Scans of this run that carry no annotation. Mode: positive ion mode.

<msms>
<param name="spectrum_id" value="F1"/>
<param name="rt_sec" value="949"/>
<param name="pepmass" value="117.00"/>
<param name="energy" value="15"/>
<mz_values>84.61 117.00</mz_values>
<intensity_values>63 100</intensity_values>
</msms>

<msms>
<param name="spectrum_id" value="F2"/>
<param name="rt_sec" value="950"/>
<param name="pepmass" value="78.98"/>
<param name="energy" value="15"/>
<mz_values>52.74 57.09 59.63 65.64 68.86 70.34 70.95 76.02 76.25 76.75</mz_values>
<intensity_values>31 41 100 40 100 31 65 28 35 31</intensity_values>
</msms>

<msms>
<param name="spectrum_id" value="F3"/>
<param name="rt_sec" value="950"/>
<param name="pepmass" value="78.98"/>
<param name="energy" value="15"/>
<mz_values>62.42 77.28 79.34</mz_values>
<intensity_values>42 51 100</intensity_values>
</msms>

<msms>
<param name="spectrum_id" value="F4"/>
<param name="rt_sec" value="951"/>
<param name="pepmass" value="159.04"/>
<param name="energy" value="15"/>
<mz_values>57.32 83.88 85.58 87.90 111.02 116.07 117.00 129.36 133.81 138.65</mz_values>
<intensity_values>64 36 57 100 38 37 91 39 37 37</intensity_values>
</msms>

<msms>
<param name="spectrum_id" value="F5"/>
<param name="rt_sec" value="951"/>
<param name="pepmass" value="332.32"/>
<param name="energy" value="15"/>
<mz_values>91.06 138.95 156.96 159.05 164.96 219.01 240.26 261.05 287.29 332.32</mz_values>
<intensity_values>22 53 18 18 15 15 69 18 19 100</intensity_values>
</msms>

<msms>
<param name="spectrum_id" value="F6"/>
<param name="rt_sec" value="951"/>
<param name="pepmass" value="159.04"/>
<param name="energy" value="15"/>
<mz_values>93.32 99.03 103.02 113.00 130.04 159.04</mz_values>
<intensity_values>20 37 20 88 100 20</intensity_values>
</msms>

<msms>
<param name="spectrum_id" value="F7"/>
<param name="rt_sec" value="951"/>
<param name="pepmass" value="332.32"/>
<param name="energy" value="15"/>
<mz_values>91.05 122.95 138.95 162.98 194.97 219.01 219.01 220.98 240.26 332.32</mz_values>
<intensity_values>34 21 32 20 13 15 13 10 53 100</intensity_values>
</msms>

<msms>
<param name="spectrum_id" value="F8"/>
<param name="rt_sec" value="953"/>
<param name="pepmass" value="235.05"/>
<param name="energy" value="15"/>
<mz_values>78.99 138.95 156.96 159.05 161.04 184.95 190.98 194.97 219.00 230.10</mz_values>
<intensity_values>37 32 57 100 23 36 26 21 24 29</intensity_values>
</msms>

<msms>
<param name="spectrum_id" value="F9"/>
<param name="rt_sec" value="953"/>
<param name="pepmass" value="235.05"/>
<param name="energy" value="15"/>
<mz_values>79.16 104.94 133.03 138.95 140.90 164.97 176.96 184.95 202.08 219.01</mz_values>
<intensity_values>78 42 70 100 36 39 77 71 35 30</intensity_values>
</msms>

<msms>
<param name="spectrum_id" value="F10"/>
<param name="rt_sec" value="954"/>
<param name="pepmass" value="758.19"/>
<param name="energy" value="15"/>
<mz_values>147.06 221.08 281.04 282.04 282.05 326.95 341.01 415.02 503.09 758.19</mz_values>
<intensity_values>38 30 100 19 22 28 47 27 16 17</intensity_values>
</msms>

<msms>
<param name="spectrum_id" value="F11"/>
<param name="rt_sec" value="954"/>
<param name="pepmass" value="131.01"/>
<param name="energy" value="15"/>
<mz_values>54.76 64.79 110.05 120.51 127.67</mz_values>
<intensity_values>75 100 81 47 84</intensity_values>
</msms>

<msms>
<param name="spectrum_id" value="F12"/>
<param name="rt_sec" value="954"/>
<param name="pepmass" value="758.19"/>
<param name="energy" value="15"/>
<mz_values>147.06 221.08 281.04 282.04 326.96 341.00 341.01 355.06 503.09 758.18</mz_values>
<intensity_values>20 22 100 28 13 21 12 13 14 14</intensity_values>
</msms>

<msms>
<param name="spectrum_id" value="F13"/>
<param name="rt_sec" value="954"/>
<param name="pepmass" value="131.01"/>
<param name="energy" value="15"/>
<mz_values>87.58</mz_values>
<intensity_values>100</intensity_values>
</msms>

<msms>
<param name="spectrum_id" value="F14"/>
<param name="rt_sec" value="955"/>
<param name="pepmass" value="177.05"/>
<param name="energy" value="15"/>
<mz_values>108.03 116.61 117.00 121.64 129.04 135.01 138.44 159.04 159.10 160.05</mz_values>
<intensity_values>62 57 62 47 72 100 52 66 47 53</intensity_values>
</msms>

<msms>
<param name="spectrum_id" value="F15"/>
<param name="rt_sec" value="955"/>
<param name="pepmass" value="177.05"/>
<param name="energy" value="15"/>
<mz_values>78.99 86.99 97.10 101.00 108.01 115.02 117.00 134.10 135.01 159.04</mz_values>
<intensity_values>31 33 37 57 28 27 59 100 53 81</intensity_values>
</msms>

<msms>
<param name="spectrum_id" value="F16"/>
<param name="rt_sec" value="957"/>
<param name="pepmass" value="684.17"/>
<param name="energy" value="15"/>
<mz_values>147.06 207.03 221.08 266.99 341.01 342.01 355.06 429.07 429.08 684.17</mz_values>
<intensity_values>27 41 56 22 100 34 42 34 24 20</intensity_values>
</msms>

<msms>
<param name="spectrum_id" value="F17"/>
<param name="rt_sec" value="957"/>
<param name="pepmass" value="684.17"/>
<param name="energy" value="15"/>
<mz_values>147.06 207.03 221.08 266.99 281.04 341.01 342.01 355.06 429.07 684.17</mz_values>
<intensity_values>38 38 43 40 37 100 33 24 60 22</intensity_values>
</msms>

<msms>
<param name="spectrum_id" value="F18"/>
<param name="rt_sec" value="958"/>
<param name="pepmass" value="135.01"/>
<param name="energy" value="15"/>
<mz_values>65.44 67.03 83.48 85.14 88.41 90.01 92.85 112.13 113.37 115.96</mz_values>
<intensity_values>86 69 68 93 100 67 90 60 60 64</intensity_values>
</msms>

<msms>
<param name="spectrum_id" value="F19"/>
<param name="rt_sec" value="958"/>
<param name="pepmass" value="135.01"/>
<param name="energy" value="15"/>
<mz_values>61.55 73.93 90.79 99.64 131.22</mz_values>
<intensity_values>18 100 26 23 16</intensity_values>
</msms>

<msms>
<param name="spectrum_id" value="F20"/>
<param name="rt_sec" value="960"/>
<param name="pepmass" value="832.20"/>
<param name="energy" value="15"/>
<mz_values>221.08 266.99 281.04 282.05 341.00 355.06 356.06 400.97 415.02 832.20</mz_values>
<intensity_values>36 16 100 22 14 90 13 18 20 31</intensity_values>
</msms>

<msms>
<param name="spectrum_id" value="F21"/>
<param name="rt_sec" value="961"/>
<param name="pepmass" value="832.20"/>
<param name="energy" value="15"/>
<mz_values>207.03 221.08 250.91 266.99 281.04 341.01 355.06 356.06 832.20 832.21</mz_values>
<intensity_values>33 47 16 20 88 30 100 35 15 17</intensity_values>
</msms>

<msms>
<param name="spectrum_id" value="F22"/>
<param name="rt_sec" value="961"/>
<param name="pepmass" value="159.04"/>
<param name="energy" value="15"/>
<mz_values>63.84 66.01 68.15 79.50 94.99 109.32 118.86 126.80 131.01 141.03</mz_values>
<intensity_values>90 90 82 60 62 67 90 78 73 100</intensity_values>
</msms>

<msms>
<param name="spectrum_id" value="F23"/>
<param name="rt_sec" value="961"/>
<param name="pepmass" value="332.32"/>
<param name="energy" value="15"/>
<mz_values>91.05 122.95 138.95 140.96 162.98 219.01 240.26 241.27 261.05 332.32</mz_values>
<intensity_values>25 20 31 9 10 14 60 13 33 100</intensity_values>
</msms>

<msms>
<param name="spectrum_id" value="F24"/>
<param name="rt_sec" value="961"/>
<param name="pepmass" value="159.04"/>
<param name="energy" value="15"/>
<mz_values>62.99 70.89 85.01 87.03 101.00 113.00 115.02 117.00 118.12 145.03</mz_values>
<intensity_values>51 100 44 62 89 69 56 58 71 40</intensity_values>
</msms>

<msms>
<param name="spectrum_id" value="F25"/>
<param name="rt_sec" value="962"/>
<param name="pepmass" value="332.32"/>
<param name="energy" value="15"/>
<mz_values>91.05 122.95 138.95 194.97 219.01 230.10 240.26 241.27 261.05 332.32</mz_values>
<intensity_values>43 10 18 8 18 10 33 11 10 100</intensity_values>
</msms>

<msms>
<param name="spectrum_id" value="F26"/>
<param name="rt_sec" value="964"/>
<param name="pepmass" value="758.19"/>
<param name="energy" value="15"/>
<mz_values>147.06 221.08 281.04 282.04 283.04 341.01 342.01 355.06 415.02 503.09</mz_values>
<intensity_values>31 32 100 24 18 46 20 23 21 18</intensity_values>
</msms>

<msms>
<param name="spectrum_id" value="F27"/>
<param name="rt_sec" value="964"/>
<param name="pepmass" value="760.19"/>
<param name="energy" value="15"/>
<mz_values>207.03 281.04 282.04 282.05 283.04 341.00 342.01 343.00 355.06 760.19</mz_values>
<intensity_values>25 100 21 23 36 22 23 23 23 34</intensity_values>
</msms>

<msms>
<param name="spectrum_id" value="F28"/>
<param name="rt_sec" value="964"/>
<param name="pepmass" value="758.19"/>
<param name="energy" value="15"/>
<mz_values>147.06 221.08 281.04 282.04 326.96 341.01 355.06 429.07 503.09 758.19</mz_values>
<intensity_values>22 24 100 26 20 52 18 20 22 28</intensity_values>
</msms>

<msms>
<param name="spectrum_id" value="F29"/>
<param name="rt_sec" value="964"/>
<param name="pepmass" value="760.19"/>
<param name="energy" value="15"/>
<mz_values>147.06 221.08 281.04 282.04 283.04 284.04 341.00 342.01 343.00 760.19</mz_values>
<intensity_values>24 43 100 58 48 23 23 28 25 49</intensity_values>
</msms>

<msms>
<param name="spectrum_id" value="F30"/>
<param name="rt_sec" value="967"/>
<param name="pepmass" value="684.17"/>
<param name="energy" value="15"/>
<mz_values>147.06 207.03 221.08 266.99 281.04 341.01 342.01 343.00 355.06 429.07</mz_values>
<intensity_values>25 35 27 23 32 100 29 22 27 59</intensity_values>
</msms>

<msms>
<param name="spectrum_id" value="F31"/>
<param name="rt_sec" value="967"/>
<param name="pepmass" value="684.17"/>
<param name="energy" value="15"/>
<mz_values>73.05 147.06 207.03 266.99 267.99 281.04 341.01 342.01 355.06 429.07</mz_values>
<intensity_values>34 29 70 26 21 26 100 65 42 75</intensity_values>
</msms>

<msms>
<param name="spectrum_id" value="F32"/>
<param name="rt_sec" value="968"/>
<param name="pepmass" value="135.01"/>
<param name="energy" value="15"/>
<mz_values>50.95 51.88 56.25 81.40 97.60 100.12 108.36 110.02 124.74 131.37</mz_values>
<intensity_values>8 13 9 13 8 14 100 7 9 20</intensity_values>
</msms>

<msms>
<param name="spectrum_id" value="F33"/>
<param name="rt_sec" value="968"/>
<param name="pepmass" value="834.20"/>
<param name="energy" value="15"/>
<mz_values>221.08 222.08 266.99 281.04 282.04 341.01 355.06 356.06 357.05 834.20</mz_values>
<intensity_values>23 24 32 76 30 28 100 42 69 43</intensity_values>
</msms>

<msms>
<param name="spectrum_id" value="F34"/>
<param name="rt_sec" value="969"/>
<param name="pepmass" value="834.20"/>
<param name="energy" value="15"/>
<mz_values>221.08 266.99 281.04 282.04 283.04 355.06 356.06 357.06 358.06 834.20</mz_values>
<intensity_values>62 26 78 27 38 100 93 69 32 62</intensity_values>
</msms>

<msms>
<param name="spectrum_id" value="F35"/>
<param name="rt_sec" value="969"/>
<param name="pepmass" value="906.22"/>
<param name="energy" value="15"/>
<mz_values>221.08 281.04 341.01 342.01 355.06 356.06 429.07 430.07 906.21 906.22</mz_values>
<intensity_values>31 52 100 29 98 28 58 28 23 32</intensity_values>
</msms>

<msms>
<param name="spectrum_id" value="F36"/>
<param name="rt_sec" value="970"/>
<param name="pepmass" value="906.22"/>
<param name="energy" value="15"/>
<mz_values>207.03 221.08 266.99 281.04 281.05 341.01 355.06 356.05 429.07 906.22</mz_values>
<intensity_values>51 94 38 26 30 89 89 37 100 72</intensity_values>
</msms>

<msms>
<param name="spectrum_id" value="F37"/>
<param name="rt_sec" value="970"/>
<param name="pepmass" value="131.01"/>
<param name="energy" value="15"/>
<mz_values>53.19 81.83 90.26 91.05 101.36 105.74 116.02 118.36 123.39 126.61</mz_values>
<intensity_values>25 60 34 27 30 100 20 44 23 28</intensity_values>
</msms>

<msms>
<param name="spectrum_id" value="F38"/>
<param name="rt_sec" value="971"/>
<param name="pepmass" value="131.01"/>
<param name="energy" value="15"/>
<mz_values>55.06 117.00 125.68 128.74 131.21</mz_values>
<intensity_values>62 66 81 100 79</intensity_values>
</msms>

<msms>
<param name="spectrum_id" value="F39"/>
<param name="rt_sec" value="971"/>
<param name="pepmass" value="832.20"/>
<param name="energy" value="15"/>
<mz_values>84.86 221.08 266.99 281.04 282.04 341.01 355.06 356.06 357.06 832.20</mz_values>
<intensity_values>15 52 22 83 22 27 100 46 20 22</intensity_values>
</msms>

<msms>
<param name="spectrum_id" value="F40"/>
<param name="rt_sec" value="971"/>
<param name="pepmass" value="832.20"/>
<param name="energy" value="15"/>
<mz_values>147.06 221.08 266.99 281.04 282.04 341.01 355.06 356.06 357.05 832.20</mz_values>
<intensity_values>16 32 26 66 15 23 100 40 23 34</intensity_values>
</msms>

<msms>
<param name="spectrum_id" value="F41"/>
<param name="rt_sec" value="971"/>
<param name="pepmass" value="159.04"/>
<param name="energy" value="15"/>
<mz_values>79.66 87.03 100.54 112.75 113.00 114.91 121.08 129.04 155.93 159.04</mz_values>
<intensity_values>60 66 67 83 56 48 46 50 48 100</intensity_values>
</msms>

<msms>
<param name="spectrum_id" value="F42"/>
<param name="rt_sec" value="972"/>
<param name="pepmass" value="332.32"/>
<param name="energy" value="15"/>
<mz_values>91.05 112.77 122.95 138.95 159.04 164.83 240.26 241.26 261.05 332.32</mz_values>
<intensity_values>23 11 15 21 9 11 43 15 26 100</intensity_values>
</msms>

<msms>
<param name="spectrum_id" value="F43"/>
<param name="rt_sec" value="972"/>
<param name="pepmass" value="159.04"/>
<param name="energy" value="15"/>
<mz_values>87.10 101.00 114.21 117.00 131.05 141.03</mz_values>
<intensity_values>100 59 38 91 54 41</intensity_values>
</msms>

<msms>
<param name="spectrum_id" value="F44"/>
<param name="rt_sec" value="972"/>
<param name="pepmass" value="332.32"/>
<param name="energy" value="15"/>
<mz_values>91.05 138.95 156.96 177.00 178.98 190.98 240.26 261.05 320.12 332.32</mz_values>
<intensity_values>29 33 8 9 6 9 23 13 16 100</intensity_values>
</msms>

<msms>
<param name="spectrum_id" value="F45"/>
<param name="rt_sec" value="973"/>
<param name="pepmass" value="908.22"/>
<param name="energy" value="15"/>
<mz_values>221.08 222.08 281.04 341.00 342.00 355.06 356.06 357.05 429.07 431.07</mz_values>
<intensity_values>79 56 72 89 64 100 63 58 74 64</intensity_values>
</msms>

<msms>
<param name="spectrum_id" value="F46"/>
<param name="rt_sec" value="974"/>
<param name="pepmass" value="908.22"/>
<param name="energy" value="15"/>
<mz_values>207.03 221.08 266.99 281.04 341.01 342.01 355.06 429.07 430.07 908.21</mz_values>
<intensity_values>50 58 45 76 100 68 87 99 60 97</intensity_values>
</msms>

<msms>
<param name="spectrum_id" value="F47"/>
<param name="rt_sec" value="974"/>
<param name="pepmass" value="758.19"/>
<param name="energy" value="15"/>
<mz_values>178.26 207.03 221.08 281.04 282.04 326.96 341.00 415.02 503.09 758.19</mz_values>
<intensity_values>22 16 31 100 23 20 36 12 14 22</intensity_values>
</msms>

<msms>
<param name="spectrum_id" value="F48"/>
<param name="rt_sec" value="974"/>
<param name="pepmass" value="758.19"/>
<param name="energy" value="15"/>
<mz_values>147.06 221.08 281.04 282.04 341.00 342.00 355.06 429.08 430.08 758.18</mz_values>
<intensity_values>19 29 100 47 26 22 21 25 18 35</intensity_values>
</msms>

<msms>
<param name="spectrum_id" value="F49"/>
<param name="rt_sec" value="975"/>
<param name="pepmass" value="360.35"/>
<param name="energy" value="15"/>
<mz_values>108.96 133.62 147.81 156.81 160.70 207.53 297.53 349.62 360.34 360.35</mz_values>
<intensity_values>41 41 45 94 61 65 71 38 92 100</intensity_values>
</msms>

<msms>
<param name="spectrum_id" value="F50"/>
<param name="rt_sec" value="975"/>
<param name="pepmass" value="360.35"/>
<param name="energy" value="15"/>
<mz_values>125.57 160.18 192.97 199.04 268.29 275.42 317.20 347.53 354.15 360.35</mz_values>
<intensity_values>20 27 27 32 51 24 31 38 22 100</intensity_values>
</msms>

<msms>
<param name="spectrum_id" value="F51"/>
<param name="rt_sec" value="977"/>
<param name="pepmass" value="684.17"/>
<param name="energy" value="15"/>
<mz_values>147.06 207.03 221.08 341.01 342.01 343.01 355.06 356.06 429.07 684.17</mz_values>
<intensity_values>20 18 17 100 37 20 22 24 20 24</intensity_values>
</msms>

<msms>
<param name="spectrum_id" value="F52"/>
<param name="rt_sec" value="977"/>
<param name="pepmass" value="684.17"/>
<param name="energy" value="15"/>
<mz_values>221.08 281.04 282.05 341.01 342.00 343.01 355.06 429.07 430.07 684.17</mz_values>
<intensity_values>31 21 26 100 40 34 28 42 24 20</intensity_values>
</msms>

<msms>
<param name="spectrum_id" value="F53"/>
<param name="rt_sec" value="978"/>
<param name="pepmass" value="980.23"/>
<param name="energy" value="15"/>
<mz_values>147.06 207.03 221.08 281.04 341.00 355.06 429.07 503.09 907.21 980.24</mz_values>
<intensity_values>23 33 35 100 54 57 52 29 32 40</intensity_values>
</msms>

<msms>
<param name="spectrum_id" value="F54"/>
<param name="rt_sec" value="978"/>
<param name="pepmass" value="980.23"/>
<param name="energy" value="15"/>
<mz_values>147.06 161.00 221.08 281.04 282.04 341.00 341.01 355.06 429.07 980.23</mz_values>
<intensity_values>28 100 62 77 35 52 28 58 51 54</intensity_values>
</msms>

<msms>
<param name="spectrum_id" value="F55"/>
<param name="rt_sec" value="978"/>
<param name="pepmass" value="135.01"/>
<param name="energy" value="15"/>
<mz_values>61.74 64.00 64.05 68.69 69.47 71.74 74.04 108.40 114.32 127.25</mz_values>
<intensity_values>34 32 100 47 36 55 39 32 42 63</intensity_values>
</msms>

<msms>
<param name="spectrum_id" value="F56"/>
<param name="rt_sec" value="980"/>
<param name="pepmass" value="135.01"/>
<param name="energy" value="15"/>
<mz_values>84.09</mz_values>
<intensity_values>100</intensity_values>
</msms>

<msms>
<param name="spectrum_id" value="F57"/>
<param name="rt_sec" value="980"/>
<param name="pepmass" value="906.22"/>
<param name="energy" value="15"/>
<mz_values>207.03 221.08 266.99 281.04 341.01 355.06 356.06 429.07 430.07 906.22</mz_values>
<intensity_values>29 62 23 70 82 100 36 89 37 44</intensity_values>
</msms>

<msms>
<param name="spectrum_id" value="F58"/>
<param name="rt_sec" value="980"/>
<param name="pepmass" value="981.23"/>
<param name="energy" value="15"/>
<mz_values>147.06 221.08 281.04 282.04 341.01 355.06 415.02 429.07 503.09 981.23</mz_values>
<intensity_values>30 66 100 51 78 54 27 52 31 49</intensity_values>
</msms>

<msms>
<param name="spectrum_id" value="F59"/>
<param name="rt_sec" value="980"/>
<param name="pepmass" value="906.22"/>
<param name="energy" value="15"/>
<mz_values>221.08 266.99 281.04 341.01 342.01 355.06 356.05 429.07 430.07 906.21</mz_values>
<intensity_values>57 21 58 100 24 97 23 79 40 50</intensity_values>
</msms>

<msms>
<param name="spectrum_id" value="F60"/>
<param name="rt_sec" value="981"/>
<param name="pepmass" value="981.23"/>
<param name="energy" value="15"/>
<mz_values>147.06 207.03 221.08 281.04 283.04 341.01 355.06 429.07 429.08 981.24</mz_values>
<intensity_values>28 33 45 100 25 71 52 31 26 54</intensity_values>
</msms>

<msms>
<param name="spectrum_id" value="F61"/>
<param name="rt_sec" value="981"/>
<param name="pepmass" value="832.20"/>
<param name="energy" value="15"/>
<mz_values>207.03 221.08 266.99 281.04 282.04 341.01 355.06 356.06 357.05 832.20</mz_values>
<intensity_values>18 40 28 62 13 24 100 32 12 27</intensity_values>
</msms>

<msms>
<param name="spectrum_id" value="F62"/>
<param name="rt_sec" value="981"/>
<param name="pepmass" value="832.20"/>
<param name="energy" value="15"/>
<mz_values>147.06 221.08 266.99 281.04 326.95 341.01 355.06 356.06 415.02 832.20</mz_values>
<intensity_values>17 57 30 65 17 36 100 29 19 30</intensity_values>
</msms>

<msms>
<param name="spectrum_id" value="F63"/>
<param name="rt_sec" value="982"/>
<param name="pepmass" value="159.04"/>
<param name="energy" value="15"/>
<mz_values>53.44 68.86 77.07 86.99 88.43 108.43 108.75 133.33 144.03 153.83</mz_values>
<intensity_values>67 57 41 60 87 49 55 48 98 100</intensity_values>
</msms>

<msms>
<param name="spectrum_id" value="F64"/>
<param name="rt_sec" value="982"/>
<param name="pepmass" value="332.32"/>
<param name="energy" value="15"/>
<mz_values>91.05 122.95 138.95 140.96 159.04 162.98 182.00 219.01 240.26 332.32</mz_values>
<intensity_values>29 17 29 9 10 14 9 11 49 100</intensity_values>
</msms>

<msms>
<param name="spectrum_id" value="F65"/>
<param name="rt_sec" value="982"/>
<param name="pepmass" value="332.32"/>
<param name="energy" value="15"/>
<mz_values>69.03 91.05 138.95 162.98 194.98 219.01 240.26 241.27 261.05 332.32</mz_values>
<intensity_values>8 24 25 7 9 9 51 12 16 100</intensity_values>
</msms>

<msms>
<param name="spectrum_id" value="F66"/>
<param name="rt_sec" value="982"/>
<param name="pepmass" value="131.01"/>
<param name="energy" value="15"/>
<mz_values>63.73 79.45 81.10 82.17 85.07 88.30 104.02 116.38 121.48 125.17</mz_values>
<intensity_values>98 50 65 73 65 100 88 88 50 53</intensity_values>
</msms>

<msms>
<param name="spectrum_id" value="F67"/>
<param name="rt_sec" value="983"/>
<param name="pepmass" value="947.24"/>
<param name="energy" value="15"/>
<mz_values>167.58 180.48 342.01 360.91 517.78 571.80 889.21 906.21 907.22 915.41</mz_values>
<intensity_values>57 67 52 63 58 60 69 58 100 63</intensity_values>
</msms>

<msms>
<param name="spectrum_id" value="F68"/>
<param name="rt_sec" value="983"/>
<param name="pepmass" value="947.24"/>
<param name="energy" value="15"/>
<mz_values>226.12 264.26 369.23 549.65 583.90 591.68 655.88 851.87 881.55 912.21</mz_values>
<intensity_values>48 40 100 53 62 45 61 51 39 41</intensity_values>
</msms>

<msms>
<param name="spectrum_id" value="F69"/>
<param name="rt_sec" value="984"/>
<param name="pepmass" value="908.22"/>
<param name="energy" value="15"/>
<mz_values>221.08 281.04 341.01 342.01 355.06 356.06 357.06 429.07 430.07 908.21</mz_values>
<intensity_values>78 63 67 46 100 68 55 93 72 60</intensity_values>
</msms>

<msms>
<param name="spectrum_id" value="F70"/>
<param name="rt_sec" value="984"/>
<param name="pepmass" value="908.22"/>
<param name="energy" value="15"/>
<mz_values>207.03 221.08 281.04 341.01 343.00 355.06 429.07 430.07 431.07 908.21</mz_values>
<intensity_values>44 66 64 84 40 79 85 51 66 100</intensity_values>
</msms>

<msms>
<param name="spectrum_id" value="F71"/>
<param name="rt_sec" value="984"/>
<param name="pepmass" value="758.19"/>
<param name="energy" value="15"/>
<mz_values>147.06 207.03 266.99 281.04 281.04 282.04 326.96 341.01 355.06 503.08</mz_values>
<intensity_values>30 32 27 58 98 34 20 100 31 27</intensity_values>
</msms>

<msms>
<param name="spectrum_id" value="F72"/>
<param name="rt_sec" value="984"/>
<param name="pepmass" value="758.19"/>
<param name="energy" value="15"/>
<mz_values>147.06 221.08 223.08 281.04 282.04 326.96 341.01 355.05 415.02 758.18</mz_values>
<intensity_values>17 38 15 100 26 18 51 15 28 18</intensity_values>
</msms>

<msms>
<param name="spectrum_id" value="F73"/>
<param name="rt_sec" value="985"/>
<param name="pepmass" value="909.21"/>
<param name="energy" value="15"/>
<mz_values>221.08 281.04 341.01 343.00 355.06 357.05 429.07 430.07 431.07 909.21</mz_values>
<intensity_values>95 50 73 67 100 48 61 50 90 91</intensity_values>
</msms>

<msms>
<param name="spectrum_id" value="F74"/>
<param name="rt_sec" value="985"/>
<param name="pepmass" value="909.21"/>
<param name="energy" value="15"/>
<mz_values>221.08 281.04 283.04 341.00 355.06 356.06 357.06 429.07 431.07 909.22</mz_values>
<intensity_values>81 90 48 60 86 62 64 49 70 100</intensity_values>
</msms>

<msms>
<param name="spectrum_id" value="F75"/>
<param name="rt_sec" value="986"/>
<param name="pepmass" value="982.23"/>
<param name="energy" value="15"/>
<mz_values>221.08 222.08 281.04 282.04 341.01 342.01 355.06 356.06 429.07 982.23</mz_values>
<intensity_values>56 34 100 58 72 41 56 47 42 89</intensity_values>
</msms>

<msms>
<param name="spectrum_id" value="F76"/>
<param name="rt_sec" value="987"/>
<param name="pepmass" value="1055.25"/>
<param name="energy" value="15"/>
<mz_values>207.03 221.08 222.08 281.04 282.04 341.01 355.06 356.06 357.05 1055.26</mz_values>
<intensity_values>24 46 19 70 18 33 100 22 17 15</intensity_values>
</msms>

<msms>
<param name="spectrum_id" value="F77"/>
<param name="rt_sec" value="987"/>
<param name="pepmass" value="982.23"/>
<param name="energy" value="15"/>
<mz_values>221.08 281.04 282.04 283.04 341.00 343.00 355.06 429.07 431.07 982.23</mz_values>
<intensity_values>60 100 32 35 43 24 50 52 30 59</intensity_values>
</msms>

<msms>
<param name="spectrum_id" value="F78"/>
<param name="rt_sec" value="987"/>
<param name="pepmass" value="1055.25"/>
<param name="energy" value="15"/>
<mz_values>207.03 221.08 281.04 282.04 341.00 355.06 356.06 429.07 1055.24 1055.26</mz_values>
<intensity_values>30 77 66 28 38 100 59 46 34 36</intensity_values>
</msms>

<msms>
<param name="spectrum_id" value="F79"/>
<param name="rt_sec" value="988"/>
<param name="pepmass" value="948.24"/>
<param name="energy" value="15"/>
<mz_values>318.59 372.68 385.27 476.16 516.67 740.80 832.04 906.21 907.22 909.22</mz_values>
<intensity_values>57 49 58 48 52 55 100 59 58 58</intensity_values>
</msms>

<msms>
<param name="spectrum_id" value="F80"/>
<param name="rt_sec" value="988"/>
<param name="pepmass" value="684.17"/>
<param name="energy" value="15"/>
<mz_values>207.02 221.08 222.08 324.97 341.01 342.01 343.00 355.06 429.07 684.18</mz_values>
<intensity_values>49 67 34 37 95 44 52 100 75 39</intensity_values>
</msms>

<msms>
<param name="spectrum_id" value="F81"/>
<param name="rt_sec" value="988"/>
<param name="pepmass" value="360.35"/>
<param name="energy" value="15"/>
<mz_values>91.05 91.30 169.69 193.65 221.18 231.60 248.88 268.29 340.68 360.35</mz_values>
<intensity_values>11 14 11 9 9 10 13 28 10 100</intensity_values>
</msms>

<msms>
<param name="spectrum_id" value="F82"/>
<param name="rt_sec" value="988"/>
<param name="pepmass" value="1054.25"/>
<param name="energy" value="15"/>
<mz_values>221.08 266.99 281.04 282.04 326.96 341.01 355.06 356.06 429.07 1054.25</mz_values>
<intensity_values>62 18 56 27 20 37 100 27 33 27</intensity_values>
</msms>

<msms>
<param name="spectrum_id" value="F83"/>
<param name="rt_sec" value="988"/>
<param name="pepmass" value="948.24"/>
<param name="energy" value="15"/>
<mz_values>370.80 408.10 471.68 478.74 531.25 557.31 731.54 745.03 825.36 860.48</mz_values>
<intensity_values>70 100 59 73 53 67 48 68 58 95</intensity_values>
</msms>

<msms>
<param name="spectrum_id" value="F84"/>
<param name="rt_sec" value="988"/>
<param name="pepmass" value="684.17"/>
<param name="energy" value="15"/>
<mz_values>73.05 169.37 207.03 221.08 341.01 342.01 355.06 429.07 430.07 684.17</mz_values>
<intensity_values>24 39 44 21 100 45 36 61 33 41</intensity_values>
</msms>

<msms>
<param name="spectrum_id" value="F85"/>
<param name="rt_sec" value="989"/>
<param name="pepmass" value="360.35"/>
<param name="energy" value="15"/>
<mz_values>86.06 170.10 190.87 268.29 269.29 300.14 324.19 343.01 360.18 360.35</mz_values>
<intensity_values>7 14 8 30 19 11 6 9 7 100</intensity_values>
</msms>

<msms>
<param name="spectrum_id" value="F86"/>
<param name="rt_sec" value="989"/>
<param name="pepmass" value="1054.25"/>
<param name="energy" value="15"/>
<mz_values>147.06 207.03 221.08 266.99 281.04 282.04 341.00 355.06 356.06 1054.24</mz_values>
<intensity_values>22 18 50 20 85 23 32 100 38 46</intensity_values>
</msms>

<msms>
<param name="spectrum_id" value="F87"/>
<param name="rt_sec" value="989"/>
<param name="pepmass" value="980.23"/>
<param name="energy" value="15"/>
<mz_values>147.06 221.08 281.04 282.04 341.00 355.06 356.06 429.07 503.09 980.23</mz_values>
<intensity_values>23 59 100 28 73 65 35 60 31 46</intensity_values>
</msms>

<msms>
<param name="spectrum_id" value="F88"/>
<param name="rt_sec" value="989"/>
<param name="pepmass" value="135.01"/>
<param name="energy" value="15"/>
<mz_values>82.60 91.75</mz_values>
<intensity_values>17 100</intensity_values>
</msms>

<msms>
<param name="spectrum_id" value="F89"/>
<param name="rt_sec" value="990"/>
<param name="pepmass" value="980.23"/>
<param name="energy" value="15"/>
<mz_values>147.06 207.03 221.08 281.04 341.01 355.06 429.07 430.07 503.09 980.23</mz_values>
<intensity_values>21 38 71 100 68 52 51 25 27 57</intensity_values>
</msms>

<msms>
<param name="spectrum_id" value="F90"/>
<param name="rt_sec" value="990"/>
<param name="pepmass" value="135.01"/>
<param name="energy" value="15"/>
<mz_values>98.01 119.99</mz_values>
<intensity_values>100 85</intensity_values>
</msms>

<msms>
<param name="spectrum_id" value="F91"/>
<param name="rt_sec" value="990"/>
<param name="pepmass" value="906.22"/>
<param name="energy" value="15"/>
<mz_values>221.08 266.99 281.04 341.01 342.01 355.06 356.06 429.07 430.07 906.22</mz_values>
<intensity_values>63 23 71 100 30 95 29 66 31 56</intensity_values>
</msms>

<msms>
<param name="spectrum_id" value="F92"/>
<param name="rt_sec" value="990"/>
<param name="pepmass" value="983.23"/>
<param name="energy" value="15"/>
<mz_values>221.08 281.04 282.04 283.04 341.01 342.01 355.06 429.07 431.07 983.23</mz_values>
<intensity_values>62 100 39 51 33 31 51 39 33 80</intensity_values>
</msms>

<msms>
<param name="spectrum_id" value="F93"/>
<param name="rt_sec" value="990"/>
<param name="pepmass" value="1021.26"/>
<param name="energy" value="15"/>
<mz_values>175.19 277.08 485.12 529.76 621.56 864.56 908.21 934.44 982.22 983.24</mz_values>
<intensity_values>51 58 53 56 100 67 96 57 71 85</intensity_values>
</msms>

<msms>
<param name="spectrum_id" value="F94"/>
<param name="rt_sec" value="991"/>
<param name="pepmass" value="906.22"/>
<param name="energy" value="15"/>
<mz_values>207.03 221.08 281.04 341.01 342.01 355.06 356.06 429.07 430.07 906.22</mz_values>
<intensity_values>32 62 55 75 32 100 29 71 48 43</intensity_values>
</msms>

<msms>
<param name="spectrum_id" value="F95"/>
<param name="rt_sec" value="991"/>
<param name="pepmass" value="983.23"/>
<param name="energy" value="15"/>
<mz_values>221.08 281.04 282.04 341.01 342.01 355.06 356.06 430.07 431.07 983.23</mz_values>
<intensity_values>45 100 35 58 36 45 26 34 26 85</intensity_values>
</msms>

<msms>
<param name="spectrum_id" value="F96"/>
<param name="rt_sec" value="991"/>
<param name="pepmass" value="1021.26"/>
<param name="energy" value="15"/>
<mz_values>225.12 255.22 404.62 447.44 514.69 747.60 843.47 878.15 982.23 984.22</mz_values>
<intensity_values>57 45 51 100 62 88 50 45 74 47</intensity_values>
</msms>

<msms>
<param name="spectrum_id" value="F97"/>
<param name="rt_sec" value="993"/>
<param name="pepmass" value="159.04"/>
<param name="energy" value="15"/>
<mz_values>57.12 76.33 77.64 84.02 91.16 96.19 107.84 108.06 110.06 153.38</mz_values>
<intensity_values>53 100 79 78 60 72 58 76 46 50</intensity_values>
</msms>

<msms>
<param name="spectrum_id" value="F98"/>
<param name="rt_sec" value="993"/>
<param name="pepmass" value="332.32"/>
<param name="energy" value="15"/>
<mz_values>91.05 92.06 138.95 156.96 219.01 240.26 240.26 241.26 261.05 332.32</mz_values>
<intensity_values>35 10 23 10 13 21 26 11 27 100</intensity_values>
</msms>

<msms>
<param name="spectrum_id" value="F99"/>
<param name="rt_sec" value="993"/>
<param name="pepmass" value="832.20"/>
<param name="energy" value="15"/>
<mz_values>207.03 221.08 266.99 281.04 355.06 356.05 356.06 357.06 832.20 832.21</mz_values>
<intensity_values>17 50 39 49 100 16 33 15 19 23</intensity_values>
</msms>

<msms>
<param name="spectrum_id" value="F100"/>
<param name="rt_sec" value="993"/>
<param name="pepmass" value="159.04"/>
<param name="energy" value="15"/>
<mz_values>86.99 89.00 102.98 113.00 117.00 117.43 129.04 134.13</mz_values>
<intensity_values>27 31 51 33 100 25 49 25</intensity_values>
</msms>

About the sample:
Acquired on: Waters SYNAPT G2-S
